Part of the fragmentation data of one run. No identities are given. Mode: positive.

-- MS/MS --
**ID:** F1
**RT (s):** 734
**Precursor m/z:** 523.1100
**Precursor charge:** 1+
|ProductMz|relative abundance %|
|---:|---:|
|505.0296|100|
|283.0495|97|
|299.0309|71|
|281.0981|62|
|223.0315|47|
|300.9683|44|
|224.9727|43|
|282.0597|23|
|296.9963|23|
|224.0025|21|
|298.1674|18|
|300.0633|17|
|207.1472|10|
|491.0897|7|
|507.1889|4|
|319.1144|4|
|285.0918|3|
|462.5493|3|
|506.1360|3|
|303.0529|3|
|435.7151|3|
|449.4209|3|

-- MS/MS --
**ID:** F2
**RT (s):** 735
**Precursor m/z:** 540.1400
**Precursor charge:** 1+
|ProductMz|relative abundance %|
|---:|---:|
|522.9207|100|
|521.2009|10|
|327.1677|7|
|480.1943|7|
|455.3565|6|
|316.2242|4|
|337.2124|3|
|479.3672|2|

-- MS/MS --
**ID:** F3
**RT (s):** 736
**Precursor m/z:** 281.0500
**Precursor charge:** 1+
|ProductMz|relative abundance %|
|---:|---:|
|263.2428|100|
|207.1207|55|
|245.2256|31|
|193.1843|18|
|151.0977|15|
|197.2077|14|
|123.1553|14|
|149.0124|13|
|264.2926|13|
|262.3200|13|
|253.1871|10|
|205.2000|10|
|169.1048|10|
|239.1565|9|
|155.0052|9|
|109.0643|8|
|150.0264|7|
|175.2256|7|
|136.9080|7|
|199.2557|7|
|179.1929|7|
|163.1012|7|

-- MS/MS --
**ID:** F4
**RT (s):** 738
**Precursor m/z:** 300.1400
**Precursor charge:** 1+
|ProductMz|relative abundance %|
|---:|---:|
|283.2486|100|
|282.1652|77|
|242.1763|26|
|239.9726|25|
|255.2690|19|
|163.1691|17|
|111.0144|16|
|169.1194|13|
|97.0046|13|
|264.2723|12|
|218.1576|11|
|252.1844|11|
|223.2328|10|
|106.0379|9|
|139.8508|8|
|259.1079|8|
|179.1745|8|
|245.1264|7|
|284.3104|7|
|128.0410|7|
|114.0867|6|
|272.2906|6|

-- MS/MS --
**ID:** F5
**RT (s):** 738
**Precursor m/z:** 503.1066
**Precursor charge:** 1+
|ProductMz|relative abundance %|
|---:|---:|
|281.0508|100|
|149.0447|97|
|299.0614|71|
|415.0366|53|
|344.9759|34|
|147.0655|31|
|221.0840|26|
|326.9657|26|
|341.0172|25|
|359.0281|18|
|167.0555|12|
|239.0953|6|
|264.2686|4|
|348.3613|2|
|399.0001|2|

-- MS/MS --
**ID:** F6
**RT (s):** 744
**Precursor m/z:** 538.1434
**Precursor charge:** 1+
|ProductMz|relative abundance %|
|---:|---:|
|104.1067|100|
|477.2751|34|
|167.9794|30|
|281.0528|26|
|184.0728|19|
|328.8384|18|
|149.0445|18|
|331.0789|17|
|492.8806|17|
|128.9005|16|
|94.0043|15|
|135.8254|15|
|111.0117|15|
|278.2743|14|
|214.0340|13|
|190.7690|13|
|503.1406|13|
|187.7734|12|

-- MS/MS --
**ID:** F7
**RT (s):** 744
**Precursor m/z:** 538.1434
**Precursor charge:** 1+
|ProductMz|relative abundance %|
|---:|---:|
|520.4738|100|
|521.2194|98|
|519.4831|37|
|477.1703|28|
|505.1837|27|
|478.2803|16|
|453.0267|16|
|480.2836|13|
|281.2956|12|
|529.5128|9|
|502.4121|7|
|481.2820|7|
|434.9136|7|
|178.9184|6|
|479.3058|6|
|393.3328|6|
|282.2987|6|
|402.0954|6|
|237.1732|6|
|503.5130|6|
|283.2098|6|
|307.0402|5|

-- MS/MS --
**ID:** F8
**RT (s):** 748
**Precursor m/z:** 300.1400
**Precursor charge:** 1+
|ProductMz|relative abundance %|
|---:|---:|
|283.3177|100|
|282.1774|92|
|152.1883|26|
|240.1612|20|
|181.1396|17|
|222.1065|14|
|106.0430|13|
|271.1793|13|
|243.0154|13|
|241.0445|13|
|218.1703|12|
|203.0964|10|
|269.2689|10|
|167.1552|10|
|255.1765|9|
|139.1753|9|
|189.2371|8|
|178.1471|8|
|186.1810|7|
|215.1193|7|
|128.0779|6|
|199.1670|5|

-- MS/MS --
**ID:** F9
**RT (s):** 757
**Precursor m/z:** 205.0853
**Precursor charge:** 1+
|ProductMz|relative abundance %|
|---:|---:|
|205.0860|100|
|144.8533|5|

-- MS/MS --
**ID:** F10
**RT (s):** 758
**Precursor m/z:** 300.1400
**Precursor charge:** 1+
|ProductMz|relative abundance %|
|---:|---:|
|283.2232|100|
|282.1010|83|
|258.2879|28|
|241.9670|21|
|223.2761|21|
|168.0028|19|
|173.1421|13|
|200.1764|13|
|284.0048|13|
|142.8650|12|
|157.0098|11|
|210.1151|11|
|144.0810|10|
|109.0797|10|
|160.0106|10|
|199.0898|8|
|245.1765|8|
|132.9969|7|
|224.9466|7|
|216.0072|7|
|214.1494|6|
|253.2617|6|

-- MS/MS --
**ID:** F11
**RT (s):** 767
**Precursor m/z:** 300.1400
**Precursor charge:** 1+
|ProductMz|relative abundance %|
|---:|---:|
|283.1297|100|
|282.2722|80|
|265.2089|24|
|126.8436|17|
|240.0593|16|
|138.1128|10|
|271.1800|10|
|283.9709|9|
|245.1004|9|
|226.2467|8|
|216.0712|6|
|187.1577|5|
|168.0546|5|
|196.1621|5|
|195.0993|4|
|253.0583|4|
|210.2382|4|
|139.0644|4|
|156.1173|3|
|212.0743|3|
|164.1731|2|
|171.1102|2|

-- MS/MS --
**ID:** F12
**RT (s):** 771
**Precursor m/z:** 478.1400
|ProductMz|relative abundance %|
|---:|---:|
|461.0643|100|
|460.3951|70|
|459.3591|22|
|349.1722|16|
|347.2385|14|
|297.1422|14|
|428.9966|12|
|420.1933|8|
|405.1551|7|
|357.0052|6|
|443.3950|6|
|419.1642|6|
|418.1902|6|
|441.4242|5|
|417.0667|5|
|241.2256|5|
|395.8401|5|
|415.2345|5|
|446.0607|5|
|271.1337|5|
|442.3219|5|
|391.2906|5|

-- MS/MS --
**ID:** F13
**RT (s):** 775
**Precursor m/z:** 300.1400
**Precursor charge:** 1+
|ProductMz|relative abundance %|
|---:|---:|
|283.2021|100|
|282.3164|65|
|188.0953|32|
|247.1501|31|
|240.2491|22|
|264.0867|20|
|254.2934|16|
|241.0491|16|
|258.3186|15|
|142.0105|12|
|135.0624|12|
|219.1854|11|
|223.2750|11|
|255.0068|11|
|238.0086|9|
|137.0004|8|
|170.0218|8|
|265.2767|7|
|111.0702|7|
|244.1272|5|
|226.2215|5|
|232.2780|5|

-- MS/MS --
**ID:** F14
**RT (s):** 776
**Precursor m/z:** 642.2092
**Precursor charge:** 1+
|ProductMz|relative abundance %|
|---:|---:|
|355.0692|100|
|237.0790|50|
|281.0504|27|
|285.0088|21|
|341.0183|20|
|223.0632|18|
|299.0610|17|
|359.0275|15|
|266.9978|10|
|371.1004|8|
|221.0837|6|
|149.0446|6|
|225.0437|5|
|328.8358|4|
|364.0110|3|
|364.9669|3|
|133.9101|3|
|239.8864|3|
|189.0501|3|

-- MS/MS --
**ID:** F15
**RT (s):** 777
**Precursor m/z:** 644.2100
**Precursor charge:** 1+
|ProductMz|relative abundance %|
|---:|---:|
|594.9233|100|
|372.9980|31|
|447.0096|23|
|357.0507|22|
|609.0687|18|
|355.0517|18|
|370.9993|17|
|372.0432|12|
|355.9936|11|
|223.0304|8|
|578.8882|6|
|225.0374|5|
|445.9924|5|
|223.9703|5|
|445.0236|4|
|593.0305|4|
|431.0196|3|
|626.3104|3|
|627.3715|3|
|207.0962|3|
|607.9403|2|
|595.6484|2|

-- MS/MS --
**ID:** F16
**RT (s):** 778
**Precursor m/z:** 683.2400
|ProductMz|relative abundance %|
|---:|---:|
|665.5348|100|
|598.1533|64|
|625.4390|52|
|666.5290|38|
|664.5319|35|
|623.5002|34|
|547.2079|32|
|371.2201|30|
|609.3644|20|
|647.5035|20|
|648.4858|20|
|493.5583|19|
|357.2060|18|
|501.3020|18|
|595.5180|17|
|477.4030|16|
|627.3276|16|
|568.7767|15|
|553.3737|14|
|483.2652|14|
|511.8902|14|
|639.7300|14|

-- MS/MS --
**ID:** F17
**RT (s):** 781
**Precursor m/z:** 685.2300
|ProductMz|relative abundance %|
|---:|---:|
|668.4551|100|
|667.4740|96|
|600.0646|48|
|570.5587|25|
|430.0784|21|
|415.2076|17|
|623.5775|16|
|651.4075|16|
|436.4323|16|
|626.2916|16|
|497.4166|15|
|629.4665|13|
|555.3128|13|
|625.4509|13|
|526.8788|12|
|372.1109|12|
|207.0143|12|
|409.1253|11|
|613.9147|11|
|553.3685|11|
|539.2978|10|
|670.4977|10|

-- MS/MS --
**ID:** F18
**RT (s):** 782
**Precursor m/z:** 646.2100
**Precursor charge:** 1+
|ProductMz|relative abundance %|
|---:|---:|
|597.0742|100|
|373.1008|36|
|375.2009|28|
|359.0574|23|
|611.1760|22|
|357.1526|19|
|449.2057|18|
|374.1521|17|
|356.2387|15|
|447.1180|13|
|358.1657|12|
|448.1816|9|
|372.1044|7|
|595.6827|6|
|223.1714|5|
|581.2517|5|
|629.3750|5|
|225.0840|4|
|628.5474|4|
|594.7830|4|
|446.0182|4|
|224.1315|4|

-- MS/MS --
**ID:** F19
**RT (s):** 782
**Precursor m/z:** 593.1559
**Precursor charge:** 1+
|ProductMz|relative abundance %|
|---:|---:|
|355.0756|100|
|584.8308|52|
|575.4575|45|
|371.0810|33|
|574.7162|19|
|533.3065|11|
|508.1343|10|
|489.0280|8|
|162.9979|7|
|577.1812|7|
|535.3337|6|
|561.5067|6|
|557.5998|5|
|295.1512|5|
|576.5416|5|
|531.3984|4|
|505.3739|4|
|532.5314|4|
|457.2634|4|
|556.6232|3|
|221.0534|3|
|458.8177|3|

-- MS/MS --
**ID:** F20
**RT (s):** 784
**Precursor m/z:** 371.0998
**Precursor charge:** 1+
|ProductMz|relative abundance %|
|---:|---:|
|285.0093|100|
|355.0695|88|
|266.9986|57|
|281.0506|10|
|299.0612|6|
|149.0446|6|
|339.0359|4|
|268.9781|4|

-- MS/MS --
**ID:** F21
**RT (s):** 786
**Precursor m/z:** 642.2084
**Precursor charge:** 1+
|ProductMz|relative abundance %|
|---:|---:|
|355.0689|100|
|237.0792|51|
|281.0504|18|
|285.0103|16|
|223.0618|15|
|299.0614|12|
|359.0281|11|
|341.0184|10|
|582.2628|6|
|122.0889|6|
|487.8861|6|
|320.8508|6|
|122.9408|6|
|530.3408|6|
|294.0800|6|
|218.1455|5|
|323.9526|5|
|394.3301|5|
|146.1392|5|
|242.1125|5|
|577.7449|5|
|461.4716|5|

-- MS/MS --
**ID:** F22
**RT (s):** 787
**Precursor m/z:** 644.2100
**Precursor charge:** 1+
|ProductMz|relative abundance %|
|---:|---:|
|594.9658|100|
|373.0720|28|
|357.0045|21|
|609.1193|18|
|371.1619|17|
|355.1043|17|
|447.1331|16|
|372.1003|13|
|579.0322|11|
|222.9989|10|
|356.1084|7|
|224.8281|5|
|593.2112|5|
|445.1722|4|
|206.9882|3|
|446.1342|3|
|297.2033|3|

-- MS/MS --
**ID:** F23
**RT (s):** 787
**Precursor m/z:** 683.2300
|ProductMz|relative abundance %|
|---:|---:|
|665.4946|100|
|627.2355|91|
|623.4129|33|
|625.4641|31|
|357.1026|28|
|453.3510|24|
|593.3875|18|
|483.3680|17|
|547.1829|16|
|620.2978|15|
|639.4197|15|
|297.2486|13|
|598.1859|13|
|604.6411|13|
|435.9059|12|
|510.9980|12|
|601.1140|11|
|363.2546|11|
|387.3381|10|
|566.8737|10|
|384.2419|9|
|465.2937|9|

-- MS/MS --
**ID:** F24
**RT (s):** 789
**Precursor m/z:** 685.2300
|ProductMz|relative abundance %|
|---:|---:|
|668.5096|100|
|667.3998|91|
|356.2353|21|
|283.2406|16|
|583.6782|16|
|430.2509|15|
|557.2379|11|
|255.1886|10|
|625.1615|10|
|561.7095|9|
|549.3120|9|
|513.3528|8|
|600.5480|8|
|527.3781|8|
|544.5346|7|
|637.3434|7|
|490.3974|7|
|387.0383|7|
|591.5064|7|
|456.2951|7|
|636.3439|7|
|555.3215|7|

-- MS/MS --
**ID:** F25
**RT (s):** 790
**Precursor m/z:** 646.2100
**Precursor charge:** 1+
|ProductMz|relative abundance %|
|---:|---:|
|597.0976|100|
|611.0548|32|
|357.0452|29|
|373.1310|28|
|628.4348|27|
|375.0541|24|
|629.4540|21|
|449.1467|17|
|561.0726|15|
|595.7047|14|
|359.0149|12|
|547.0721|12|
|224.9143|11|
|585.3370|8|
|374.0200|8|
|448.4298|7|
|447.0397|7|
|208.8919|7|
|583.1765|7|
|578.7365|7|
|581.1922|7|
|358.1380|6|

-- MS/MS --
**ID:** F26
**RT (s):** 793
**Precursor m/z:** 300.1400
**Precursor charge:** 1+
|ProductMz|relative abundance %|
|---:|---:|
|283.2424|100|
|282.0643|89|
|141.9919|26|
|156.1127|23|
|243.2438|23|
|240.0253|21|
|291.8796|20|
|112.9895|18|
|147.0242|17|
|114.0852|17|
|216.2150|15|
|265.2063|15|
|245.7809|14|
|254.1887|14|
|236.2458|13|
|188.1184|10|
|181.9403|10|
|152.1559|10|
|241.2256|9|
|272.2485|9|
|180.1064|9|
|237.1110|8|

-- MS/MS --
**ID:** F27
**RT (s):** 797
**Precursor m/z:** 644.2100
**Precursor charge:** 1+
|ProductMz|relative abundance %|
|---:|---:|
|595.0914|100|
|627.4219|71|
|626.4575|66|
|373.0486|26|
|371.1794|26|
|447.0283|24|
|459.1718|23|
|357.0641|23|
|586.0270|22|
|625.6808|19|
|559.1172|17|
|356.1007|17|
|635.5637|16|
|594.4659|16|
|508.0417|15|
|609.2845|14|
|584.8203|13|
|355.0331|13|
|223.0758|10|
|372.3699|10|
|587.3367|10|
|556.5054|10|

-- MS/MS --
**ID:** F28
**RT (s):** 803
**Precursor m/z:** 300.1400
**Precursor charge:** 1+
|ProductMz|relative abundance %|
|---:|---:|
|283.1190|100|
|281.9710|13|
|264.2992|12|
|115.0638|12|
|254.2864|12|
|259.0564|9|
|255.0804|8|
|270.2629|6|
|194.0862|6|
|168.1714|6|
|242.1934|5|
|153.0957|5|
|256.1918|5|
|265.2968|5|
|240.1111|5|
|266.3025|4|
|236.9890|4|
|186.1104|4|
|272.2039|4|
|106.1319|4|
|241.1355|3|
|212.2665|3|

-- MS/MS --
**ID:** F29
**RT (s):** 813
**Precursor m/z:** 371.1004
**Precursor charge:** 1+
|ProductMz|relative abundance %|
|---:|---:|
|285.0094|100|
|355.0695|91|
|266.9987|57|
|281.0508|9|
|149.0447|7|
|299.0614|6|
|339.0377|4|
|268.9772|4|

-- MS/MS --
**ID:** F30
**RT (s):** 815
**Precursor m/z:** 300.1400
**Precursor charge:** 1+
|ProductMz|relative abundance %|
|---:|---:|
|283.3322|100|
|282.1128|37|
|240.1961|27|
|282.7203|19|
|199.0115|11|
|114.1143|8|
|215.2267|8|
|263.1983|7|
|251.9799|6|
|237.0291|6|
|247.7776|6|
|168.0899|6|
|195.1891|5|
|216.2569|5|
|258.0943|4|
|217.2650|3|
|149.8839|3|
|236.2928|3|
|280.8357|3|
|285.0939|3|
|73.9045|3|
|271.1372|3|

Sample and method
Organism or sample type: Homo sapiens
Acquired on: LTQ Velos ETD
Study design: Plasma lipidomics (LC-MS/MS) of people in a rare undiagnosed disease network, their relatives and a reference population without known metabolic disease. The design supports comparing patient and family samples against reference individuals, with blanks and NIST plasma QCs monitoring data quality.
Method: LC-MS/MS lipidomics positive mode
Material: blood plasma
Clinical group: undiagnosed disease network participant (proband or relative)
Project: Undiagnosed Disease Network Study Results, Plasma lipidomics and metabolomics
